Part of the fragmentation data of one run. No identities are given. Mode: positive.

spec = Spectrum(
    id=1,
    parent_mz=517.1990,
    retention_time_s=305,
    MZ=[70.030, 110.040, 130.971, 140.043, 184.052, 213.041, 333.065, 366.168, 371.151, 515.290, 515.364, 517.199],
    RelativeIntensity=[20, 15, 14, 36, 15, 15, 25, 14, 21, 18, 95, 1000]
)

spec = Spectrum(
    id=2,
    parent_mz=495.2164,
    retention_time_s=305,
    MZ=[84.048, 105.004, 106.008, 110.042, 154.992, 171.042, 211.062, 212.064, 373.174, 374.182, 375.176, 383.089, 422.147, 439.151, 440.158, 441.147, 478.220, 479.216, 493.292, 493.338, 495.216],
    RelativeIntensity=[22, 546, 65, 21, 19, 16, 136, 18, 48, 23, 23, 14, 15, 127, 50, 16, 58, 27, 14, 15, 1000]
)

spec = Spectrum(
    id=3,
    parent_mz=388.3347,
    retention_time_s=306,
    MZ=[130.974, 148.992, 223.051, 255.216, 256.221, 269.234, 270.237, 299.149, 388.340],
    RelativeIntensity=[83, 41, 40, 1000, 215, 234, 57, 70, 61]
)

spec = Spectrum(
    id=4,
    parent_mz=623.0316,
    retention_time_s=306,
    MZ=[125.964, 269.924, 287.934, 289.930, 290.914, 311.937, 329.948, 331.942, 351.950, 353.947, 393.964, 395.958, 413.970, 415.967, 455.983, 457.979, 475.990, 477.986, 478.985, 540.004, 541.009, 558.015, 559.018, 623.032],
    RelativeIntensity=[38, 38, 38, 68, 43, 37, 37, 106, 96, 50, 223, 48, 144, 133, 205, 74, 214, 373, 47, 1000, 92, 323, 43, 870]
)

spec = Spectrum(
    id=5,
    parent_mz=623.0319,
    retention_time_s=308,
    MZ=[269.923, 287.934, 289.931, 290.916, 291.926, 309.940, 329.947, 331.945, 333.939, 351.952, 353.949, 373.957, 393.964, 395.959, 413.971, 415.967, 455.983, 457.978, 475.991, 477.986, 478.982, 540.004, 541.006, 558.014, 559.017, 623.032],
    RelativeIntensity=[38, 45, 79, 42, 44, 38, 48, 127, 39, 96, 48, 42, 247, 40, 146, 157, 225, 81, 264, 385, 44, 1000, 106, 317, 38, 908]
)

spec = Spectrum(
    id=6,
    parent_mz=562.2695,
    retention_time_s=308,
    MZ=[120.052, 130.973, 148.987, 166.063, 283.250, 284.254, 489.215],
    RelativeIntensity=[58, 53, 100, 46, 1000, 241, 96]
)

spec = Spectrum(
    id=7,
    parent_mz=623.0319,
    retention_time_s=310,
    MZ=[125.965, 269.923, 287.936, 289.930, 290.915, 291.927, 311.936, 329.947, 331.944, 333.939, 351.950, 353.948, 373.956, 391.969, 393.963, 395.957, 413.971, 415.966, 455.982, 457.977, 475.990, 477.985, 540.004, 541.006, 558.015, 623.032],
    RelativeIntensity=[45, 41, 50, 68, 43, 43, 40, 46, 135, 51, 100, 48, 37, 41, 249, 45, 156, 143, 194, 67, 242, 370, 1000, 107, 325, 926]
)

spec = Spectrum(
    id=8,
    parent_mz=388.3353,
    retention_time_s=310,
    MZ=[88.044, 95.053, 114.062, 115.009, 120.055, 130.974, 132.075, 133.079, 150.089, 283.250, 284.253, 388.335],
    RelativeIntensity=[37, 24, 108, 45, 22, 20, 850, 54, 69, 1000, 247, 217]
)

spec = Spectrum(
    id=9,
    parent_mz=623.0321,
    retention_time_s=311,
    MZ=[125.964, 269.922, 287.934, 289.931, 290.914, 291.928, 311.934, 329.947, 331.944, 351.951, 353.949, 393.963, 395.960, 413.971, 415.965, 455.984, 457.980, 475.990, 477.986, 478.981, 540.004, 541.006, 558.016, 623.031],
    RelativeIntensity=[40, 40, 42, 72, 42, 41, 40, 39, 125, 96, 46, 258, 47, 155, 143, 194, 76, 225, 393, 42, 1000, 110, 306, 950]
)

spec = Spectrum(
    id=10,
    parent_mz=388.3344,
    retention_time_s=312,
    MZ=[70.029, 88.044, 95.053, 114.063, 123.017, 130.976, 132.076, 133.078, 150.090, 165.030, 283.250, 284.253, 388.333],
    RelativeIntensity=[35, 64, 23, 103, 24, 30, 718, 67, 80, 23, 1000, 273, 146]
)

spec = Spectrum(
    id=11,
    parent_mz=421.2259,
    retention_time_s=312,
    MZ=[98.943, 112.963, 130.975, 140.044, 146.956, 148.988, 167.001, 203.025, 211.126, 221.039, 228.966, 285.099, 321.132, 322.136, 331.933, 413.966, 415.966, 419.177, 419.265, 419.312, 421.225],
    RelativeIntensity=[126, 177, 681, 101, 557, 722, 409, 126, 111, 312, 84, 89, 1000, 142, 95, 89, 107, 438, 99, 82, 899]
)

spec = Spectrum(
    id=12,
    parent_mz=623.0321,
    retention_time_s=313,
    MZ=[289.930, 290.913, 331.943, 351.951, 373.957, 393.963, 413.970, 415.967, 455.983, 457.981, 475.989, 477.985, 540.004, 541.005, 558.015, 623.032],
    RelativeIntensity=[75, 41, 112, 69, 41, 187, 112, 109, 173, 58, 210, 378, 957, 97, 313, 1000]
)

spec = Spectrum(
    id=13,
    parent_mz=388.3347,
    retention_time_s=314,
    MZ=[70.031, 88.043, 114.064, 123.014, 130.974, 132.075, 133.079, 136.048, 150.087, 165.030, 283.249, 284.254, 388.334],
    RelativeIntensity=[21, 69, 60, 22, 44, 826, 35, 49, 67, 29, 1000, 230, 129]
)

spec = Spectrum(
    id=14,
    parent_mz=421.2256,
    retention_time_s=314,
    MZ=[82.947, 98.944, 112.961, 120.949, 130.976, 146.957, 148.988, 166.999, 185.011, 205.022, 221.039, 292.909, 321.132, 322.136, 393.964, 413.974, 421.227],
    RelativeIntensity=[159, 274, 164, 162, 1000, 722, 603, 327, 162, 145, 366, 129, 558, 264, 337, 155, 681]
)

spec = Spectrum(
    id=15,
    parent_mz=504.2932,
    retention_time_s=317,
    MZ=[102.061, 120.052, 136.048, 155.054, 222.026, 283.250, 284.254, 285.257, 380.310, 382.313, 424.341, 504.294],
    RelativeIntensity=[79, 26, 33, 27, 32, 1000, 247, 32, 22, 23, 25, 172]
)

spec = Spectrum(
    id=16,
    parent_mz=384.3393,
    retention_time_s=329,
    MZ=[95.056, 283.250, 284.256, 384.340],
    RelativeIntensity=[37, 1000, 214, 74]
)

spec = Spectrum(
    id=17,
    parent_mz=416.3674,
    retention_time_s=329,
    MZ=[283.250, 284.254, 297.267, 298.270, 299.273, 416.366],
    RelativeIntensity=[303, 76, 1000, 265, 25, 60]
)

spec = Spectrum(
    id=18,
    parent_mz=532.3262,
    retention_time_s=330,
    MZ=[102.060, 103.062, 107.057, 129.076, 142.059, 171.041, 222.022, 309.264, 311.282, 312.287, 313.293, 408.339, 409.340, 529.343, 530.347, 532.327],
    RelativeIntensity=[133, 28, 31, 30, 50, 30, 51, 30, 1000, 328, 29, 95, 28, 110, 53, 284]
)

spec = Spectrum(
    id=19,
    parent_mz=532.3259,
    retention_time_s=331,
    MZ=[194.980, 311.283, 312.287, 408.335, 437.190, 529.255, 529.351, 530.346, 532.322],
    RelativeIntensity=[47, 1000, 167, 84, 57, 45, 137, 56, 177]
)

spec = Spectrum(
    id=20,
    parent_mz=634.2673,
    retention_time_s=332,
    MZ=[204.011, 206.019, 311.283, 312.288, 331.206, 368.346, 449.186, 455.206, 467.194, 468.195, 510.282, 511.280, 541.233, 631.416, 634.267],
    RelativeIntensity=[241, 51, 1000, 188, 97, 160, 62, 45, 72, 45, 282, 69, 90, 54, 196]
)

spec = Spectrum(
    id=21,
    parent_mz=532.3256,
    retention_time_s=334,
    MZ=[102.061, 194.986, 222.025, 311.282, 312.284, 319.183, 408.333, 438.192, 529.344, 532.326],
    RelativeIntensity=[174, 46, 39, 1000, 308, 44, 91, 41, 110, 160]
)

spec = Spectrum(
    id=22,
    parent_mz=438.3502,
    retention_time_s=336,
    MZ=[132.075, 133.079, 229.137, 323.284, 395.159, 396.160, 435.311, 436.317, 438.349],
    RelativeIntensity=[834, 59, 32, 52, 188, 32, 109, 93, 1000]
)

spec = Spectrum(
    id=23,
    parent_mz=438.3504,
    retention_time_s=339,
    MZ=[70.028, 110.030, 114.060, 132.076, 133.078, 140.042, 183.126, 211.128, 229.135, 309.266, 326.197, 395.159, 396.167, 397.162, 398.239, 438.350],
    RelativeIntensity=[53, 32, 44, 711, 78, 27, 57, 42, 29, 103, 70, 303, 65, 39, 48, 1000]
)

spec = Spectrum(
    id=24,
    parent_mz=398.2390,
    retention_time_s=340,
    MZ=[283.251, 297.266, 396.160, 396.223, 398.236],
    RelativeIntensity=[83, 145, 85, 50, 1000]
)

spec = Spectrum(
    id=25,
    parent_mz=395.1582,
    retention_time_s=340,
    MZ=[297.270, 311.283, 379.308, 395.161],
    RelativeIntensity=[254, 172, 135, 1000]
)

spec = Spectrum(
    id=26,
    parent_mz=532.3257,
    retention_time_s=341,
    MZ=[102.061, 311.283, 312.287, 313.290, 408.338, 532.326],
    RelativeIntensity=[58, 1000, 225, 30, 65, 239]
)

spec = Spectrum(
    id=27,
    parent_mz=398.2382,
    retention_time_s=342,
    MZ=[297.267, 340.341, 396.224, 398.239],
    RelativeIntensity=[108, 32, 69, 1000]
)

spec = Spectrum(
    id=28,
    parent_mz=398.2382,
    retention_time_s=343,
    MZ=[283.248, 287.112, 297.266, 398.237],
    RelativeIntensity=[102, 33, 84, 1000]
)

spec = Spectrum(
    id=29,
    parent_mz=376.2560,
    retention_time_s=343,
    MZ=[86.027, 116.032, 117.042, 119.057, 120.053, 129.043, 130.976, 131.059, 133.007, 145.076, 146.080, 148.989, 150.036, 157.080, 159.095, 160.098, 166.064, 171.097, 185.112, 204.153, 223.031, 289.186, 376.256],
    RelativeIntensity=[186, 72, 238, 814, 311, 93, 47, 50, 73, 1000, 79, 103, 83, 59, 700, 103, 223, 78, 131, 55, 45, 83, 233]
)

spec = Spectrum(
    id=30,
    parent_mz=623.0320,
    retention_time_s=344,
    MZ=[289.929, 329.947, 331.943, 333.941, 351.950, 353.943, 373.957, 393.963, 395.960, 413.971, 415.965, 455.982, 457.981, 475.990, 477.984, 478.979, 540.004, 541.006, 558.015, 623.032],
    RelativeIntensity=[57, 43, 113, 42, 82, 52, 42, 192, 47, 135, 141, 179, 48, 230, 395, 42, 1000, 102, 311, 998]
)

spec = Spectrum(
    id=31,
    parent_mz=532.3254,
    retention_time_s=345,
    MZ=[311.284, 312.284, 408.336, 529.355, 532.330],
    RelativeIntensity=[1000, 246, 119, 112, 305]
)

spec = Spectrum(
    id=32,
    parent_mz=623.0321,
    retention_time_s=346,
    MZ=[289.930, 331.944, 351.950, 353.946, 393.963, 413.970, 415.965, 455.983, 457.979, 475.990, 477.985, 540.004, 541.005, 558.015, 623.032],
    RelativeIntensity=[54, 90, 72, 41, 195, 122, 126, 171, 45, 192, 337, 957, 90, 292, 1000]
)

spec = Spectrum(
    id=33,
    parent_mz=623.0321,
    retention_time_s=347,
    MZ=[125.965, 269.923, 287.935, 289.931, 290.916, 331.943, 333.939, 351.951, 353.946, 373.955, 393.963, 395.960, 413.970, 415.965, 455.983, 457.978, 475.990, 477.985, 540.003, 541.006, 558.014, 623.032],
    RelativeIntensity=[42, 47, 43, 79, 41, 113, 43, 97, 50, 52, 233, 45, 146, 149, 209, 61, 224, 376, 991, 93, 301, 1000]
)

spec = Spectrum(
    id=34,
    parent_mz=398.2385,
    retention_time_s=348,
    MZ=[123.051, 283.249, 297.265, 311.285, 312.284, 398.237],
    RelativeIntensity=[39, 95, 50, 1000, 104, 299]
)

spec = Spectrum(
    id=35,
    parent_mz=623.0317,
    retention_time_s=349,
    MZ=[269.922, 287.935, 289.931, 290.917, 331.942, 351.950, 353.946, 373.957, 393.964, 413.970, 415.966, 455.982, 457.979, 475.990, 477.985, 540.004, 541.007, 558.016, 623.032],
    RelativeIntensity=[46, 53, 56, 45, 126, 97, 50, 39, 222, 141, 142, 201, 65, 224, 348, 1000, 101, 316, 896]
)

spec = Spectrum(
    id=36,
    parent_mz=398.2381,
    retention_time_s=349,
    MZ=[86.063, 283.247, 311.281, 312.285, 396.217, 398.238],
    RelativeIntensity=[40, 155, 1000, 101, 37, 295]
)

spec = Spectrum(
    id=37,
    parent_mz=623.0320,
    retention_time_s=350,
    MZ=[269.923, 287.934, 289.931, 311.936, 329.948, 331.944, 351.951, 353.946, 373.955, 393.963, 413.970, 415.967, 455.983, 457.977, 475.989, 477.985, 540.004, 541.006, 558.014, 623.031],
    RelativeIntensity=[40, 50, 80, 43, 38, 124, 101, 45, 41, 229, 116, 142, 196, 72, 213, 370, 1000, 110, 316, 916]
)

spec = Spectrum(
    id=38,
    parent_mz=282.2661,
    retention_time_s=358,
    MZ=[69.035, 79.021, 81.036, 83.052, 84.057, 86.027, 93.038, 95.054, 97.034, 97.070, 100.045, 107.055, 109.072, 111.052, 111.088, 114.063, 121.074, 125.068, 128.081, 135.090, 139.086, 149.108, 163.125, 177.140, 191.158, 240.253, 247.226, 282.266],
    RelativeIntensity=[443, 174, 574, 854, 138, 307, 451, 395, 659, 876, 574, 455, 344, 404, 173, 249, 671, 206, 289, 1000, 181, 322, 151, 169, 135, 488, 230, 365]
)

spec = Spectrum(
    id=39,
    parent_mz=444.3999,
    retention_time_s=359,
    MZ=[311.283, 312.286, 313.288, 325.299, 326.302, 444.398],
    RelativeIntensity=[1000, 270, 27, 88, 26, 101]
)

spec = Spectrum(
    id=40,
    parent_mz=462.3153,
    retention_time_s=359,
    MZ=[171.116, 225.027, 350.187, 381.288, 459.351, 462.313],
    RelativeIntensity=[68, 58, 107, 85, 51, 1000]
)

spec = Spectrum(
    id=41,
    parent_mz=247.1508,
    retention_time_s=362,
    MZ=[98.030, 120.055, 124.060, 131.023, 148.063, 154.046, 165.090, 172.087],
    RelativeIntensity=[69, 197, 1000, 77, 167, 82, 51, 53]
)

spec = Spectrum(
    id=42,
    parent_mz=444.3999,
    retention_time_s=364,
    MZ=[311.283, 312.287, 313.290, 444.399],
    RelativeIntensity=[1000, 278, 31, 102]
)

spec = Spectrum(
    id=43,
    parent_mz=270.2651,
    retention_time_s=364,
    MZ=[88.043, 130.097, 136.037, 270.265],
    RelativeIntensity=[123, 50, 55, 1000]
)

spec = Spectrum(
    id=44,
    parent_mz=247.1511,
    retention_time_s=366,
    MZ=[70.031, 83.028, 107.030, 120.051, 124.060, 125.065, 148.063, 154.049, 165.091, 172.093, 217.120],
    RelativeIntensity=[68, 86, 94, 92, 1000, 61, 164, 203, 59, 58, 54]
)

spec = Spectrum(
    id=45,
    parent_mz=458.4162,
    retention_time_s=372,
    MZ=[339.316, 340.318, 341.320, 458.414],
    RelativeIntensity=[1000, 238, 43, 106]
)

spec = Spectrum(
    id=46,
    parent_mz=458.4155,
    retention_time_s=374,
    MZ=[339.316, 340.319, 341.321, 458.416],
    RelativeIntensity=[1000, 261, 31, 110]
)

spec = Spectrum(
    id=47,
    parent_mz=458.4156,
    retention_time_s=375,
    MZ=[311.283, 339.316, 340.319, 341.322, 456.437, 458.415],
    RelativeIntensity=[26, 1000, 232, 37, 27, 105]
)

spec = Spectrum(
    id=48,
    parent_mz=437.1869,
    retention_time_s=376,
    MZ=[80.915, 84.048, 86.062, 183.132, 229.136, 303.107, 326.199, 437.187],
    RelativeIntensity=[86, 104, 64, 76, 109, 51, 62, 1000]
)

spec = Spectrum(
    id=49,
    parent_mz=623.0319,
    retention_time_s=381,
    MZ=[125.964, 269.923, 287.934, 289.929, 329.951, 331.942, 333.939, 351.951, 353.945, 373.957, 393.963, 413.970, 415.966, 455.982, 457.976, 475.990, 477.986, 478.979, 540.003, 541.005, 558.015, 623.032],
    RelativeIntensity=[42, 50, 40, 87, 43, 113, 47, 100, 53, 51, 237, 151, 129, 225, 68, 226, 401, 41, 1000, 91, 318, 911]
)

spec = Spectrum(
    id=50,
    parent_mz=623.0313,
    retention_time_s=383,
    MZ=[125.964, 269.922, 287.935, 289.931, 290.915, 291.925, 311.935, 329.952, 331.945, 351.952, 353.946, 373.955, 393.965, 395.959, 413.971, 415.967, 455.983, 457.977, 475.989, 477.985, 540.004, 541.007, 558.016, 623.032],
    RelativeIntensity=[43, 48, 46, 86, 44, 42, 37, 45, 132, 88, 51, 38, 248, 42, 141, 167, 199, 68, 224, 382, 1000, 111, 319, 868]
)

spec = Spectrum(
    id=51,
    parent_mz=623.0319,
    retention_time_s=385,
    MZ=[125.964, 269.924, 274.917, 287.936, 289.930, 290.915, 291.926, 311.937, 331.943, 333.937, 351.950, 352.937, 353.946, 373.959, 391.966, 393.963, 395.960, 413.971, 415.967, 455.983, 457.978, 475.989, 477.985, 478.984, 540.003, 541.007, 558.015, 623.032],
    RelativeIntensity=[49, 48, 42, 55, 84, 42, 40, 39, 136, 52, 97, 38, 60, 52, 39, 228, 45, 166, 141, 229, 65, 236, 391, 43, 1000, 96, 333, 825]
)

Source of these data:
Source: Staphylococcus sp.
Mass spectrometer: impact HD
This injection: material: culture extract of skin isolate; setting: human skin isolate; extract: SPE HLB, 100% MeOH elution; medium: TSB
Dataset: Human Skin Microbiome Isolates
Repository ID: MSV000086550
